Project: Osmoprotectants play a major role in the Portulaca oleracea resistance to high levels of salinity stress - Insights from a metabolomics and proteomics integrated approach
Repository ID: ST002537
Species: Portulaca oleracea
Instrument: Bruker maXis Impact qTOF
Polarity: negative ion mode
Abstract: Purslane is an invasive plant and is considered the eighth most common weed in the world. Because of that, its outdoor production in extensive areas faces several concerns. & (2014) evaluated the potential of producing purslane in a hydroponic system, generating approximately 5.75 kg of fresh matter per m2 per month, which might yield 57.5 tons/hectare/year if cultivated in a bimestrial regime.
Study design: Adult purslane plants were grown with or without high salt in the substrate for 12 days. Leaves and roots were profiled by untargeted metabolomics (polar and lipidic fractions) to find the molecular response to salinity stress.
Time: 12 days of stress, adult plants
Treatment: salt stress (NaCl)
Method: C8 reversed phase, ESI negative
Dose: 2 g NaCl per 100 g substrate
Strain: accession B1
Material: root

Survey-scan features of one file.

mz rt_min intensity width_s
212.9 16.02 6.0e2 1
421.2 16.09 2.1e3 20
157.0 16.10 5.6e2 2
265.1 16.11 7.2e2 8
293.2 16.12 5.8e3 15
121.0 16.12 7.6e2 7
305.2 16.12 6.0e2 2
434.3 16.13 5.8e2 4
361.2 16.14 1.1e3 8
165.0 16.19 1.3e3 86
434.3 16.25 6.7e2 3
212.9 16.26 5.6e2 3
323.2 16.30 9.2e2 10
265.1 16.30 8.0e2 20
181.0 16.31 1.2e3 61
367.3 16.31 8.1e2 4
121.0 16.31 7.7e2 13
157.0 16.34 7.6e2 2
160.9 16.34 6.7e2 3
316.9 16.36 6.9e2 4
103.0 16.38 8.2e2 2
434.3 16.40 8.5e2 3
115.9 16.43 2.2e4 38
407.2 16.43 1.3e3 76
441.3 16.44 5.3e2 3
160.9 16.45 7.8e2 4
293.2 16.48 9.7e2 6
394.2 16.50 8.8e2 18
379.2 16.50 1.0e3 47
89.0 16.51 2.8e3 88
316.9 16.52 7.1e2 8
103.0 16.52 6.6e2 2
84.0 16.53 1.5e3 55
121.0 16.53 8.0e2 26
305.2 16.55 5.2e2 4
325.2 16.61 2.5e4 18
569.2 16.64 1.5e3 11
491.2 16.64 7.1e2 11
293.2 16.66 7.0e2 5
517.2 16.68 1.7e3 9
435.3 16.70 2.0e3 9
327.2 16.70 1.6e3 19
117.9 16.70 1.0e3 8
506.3 16.70 8.5e2 7
518.2 16.71 8.0e2 5
433.3 16.72 6.6e4 8
501.2 16.72 9.5e3 10
297.2 16.80 2.3e3 55
325.2 16.81 4.0e4 17
326.2 16.84 6.0e3 28
394.2 16.84 1.1e3 15
393.2 16.86 5.4e3 16
461.2 16.88 1.0e3 12
379.2 16.88 1.3e3 16
529.1 16.90 7.4e2 4
249.0 16.91 7.1e3 9
117.9 16.92 7.4e2 3
316.9 16.92 4.7e3 6
384.9 16.92 2.3e3 5
452.9 16.93 1.5e3 4
181.0 16.93 3.7e3 12
306.9 16.93 7.4e2 5
238.9 16.93 7.4e2 8
400.9 16.96 1.7e3 8
297.1 16.96 1.2e3 5
468.9 16.96 9.3e2 8
113.0 16.97 2.1e4 12
434.3 16.97 7.4e2 3
332.9 16.97 3.5e3 6
416.9 16.98 1.4e3 6
264.9 16.99 3.6e3 6
348.9 16.99 2.4e3 5
484.9 16.99 1.0e3 7
364.9 16.99 8.6e2 5
280.9 16.99 1.6e3 5
103.0 16.99 1.4e3 14
432.9 16.99 1.1e3 4
196.9 17.00 1.7e3 5
129.0 17.01 3.4e3 5
157.0 17.03 7.8e2 15
409.1 17.04 1.4e3 7
130.0 17.06 1.8e3 9
333.1 17.06 1.5e3 3
379.2 17.06 1.0e3 3
297.1 17.06 3.3e3 3
325.2 17.07 3.8e4 3
265.1 17.07 1.2e4 3
311.2 17.07 6.1e3 3
277.1 17.07 9.6e2 5
187.9 17.08 1.1e3 6
90.9 17.08 2.7e3 2
194.9 17.08 1.9e3 2
330.8 17.08 1.3e3 2
182.9 17.08 1.1e3 9
322.0 17.08 7.4e2 7
340.9 17.09 7.4e3 2
342.9 17.09 5.9e3 1
192.9 17.09 5.2e3 2
344.9 17.09 1.7e3 2
189.9 17.09 1.3e3 2
